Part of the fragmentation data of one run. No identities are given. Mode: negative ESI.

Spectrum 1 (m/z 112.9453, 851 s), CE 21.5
M/Z	Int.
68.9942	1000

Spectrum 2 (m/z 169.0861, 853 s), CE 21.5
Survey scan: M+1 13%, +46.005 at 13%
M/Z	Int.
68.9676	1000
97.2641	67
125.0959	576
169.0861	182

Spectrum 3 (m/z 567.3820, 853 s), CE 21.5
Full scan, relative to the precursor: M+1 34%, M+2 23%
M/Z	Int.
63.0437	64
87.9904	31
107.8702	25
110.1487	26
118.9341	29
219.1316	34
219.1500	54
225.0662	26
266.8240	29
323.8073	25
332.9413	30
364.1563	29
521.3392	104
567.3820	1000

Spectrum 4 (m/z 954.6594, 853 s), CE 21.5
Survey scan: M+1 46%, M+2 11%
M/Z	Int.
219.1658	76
277.2174	339
279.2328	489
474.2631	51
736.4934	1000

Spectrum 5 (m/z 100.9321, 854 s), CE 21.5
M/Z	Int.
99.9243	284
100.9038	9
100.9245	320
100.9321	1000

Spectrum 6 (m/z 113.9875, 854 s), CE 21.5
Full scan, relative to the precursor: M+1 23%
M/Z	Int.
68.9942	961
69.9976	1000
97.9298	113
113.9874	185

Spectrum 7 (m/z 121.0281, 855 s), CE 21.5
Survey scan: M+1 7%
M/Z	Int.
63.2327	34
71.1311	151
71.1344	53
90.0842	39
103.9614	40
121.0281	1000

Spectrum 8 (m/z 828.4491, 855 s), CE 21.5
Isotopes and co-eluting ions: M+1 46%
M/Z	Int.
66.9140	38
69.0481	40
196.8962	52
220.8441	44
252.8857	42
305.2303	43
310.1878	41
768.4119	215
768.5372	73
785.3977	60
810.4413	83
828.4498	1000

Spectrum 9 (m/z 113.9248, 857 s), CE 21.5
M/Z	Int.
59.0486	41
68.9942	955
69.9976	769
97.9298	127
113.9247	1000

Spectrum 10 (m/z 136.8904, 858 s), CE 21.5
M/Z	Int.
88.1098	34
93.0331	138
93.0445	55
97.9922	28
136.8905	1000

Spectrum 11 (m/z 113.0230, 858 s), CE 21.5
M/Z	Int.
68.9942	1000

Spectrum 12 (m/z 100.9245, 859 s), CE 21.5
M/Z	Int.
53.0441	27
100.9246	1000

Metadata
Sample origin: Solanum lycopersicum
Mass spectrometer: Thermo Q Exactive Plus Orbitrap
Material: roots
Strain: Moneymaker
Method: C30 reversed phase, negative mode
Treatment: control (no waterlogging)
Extract: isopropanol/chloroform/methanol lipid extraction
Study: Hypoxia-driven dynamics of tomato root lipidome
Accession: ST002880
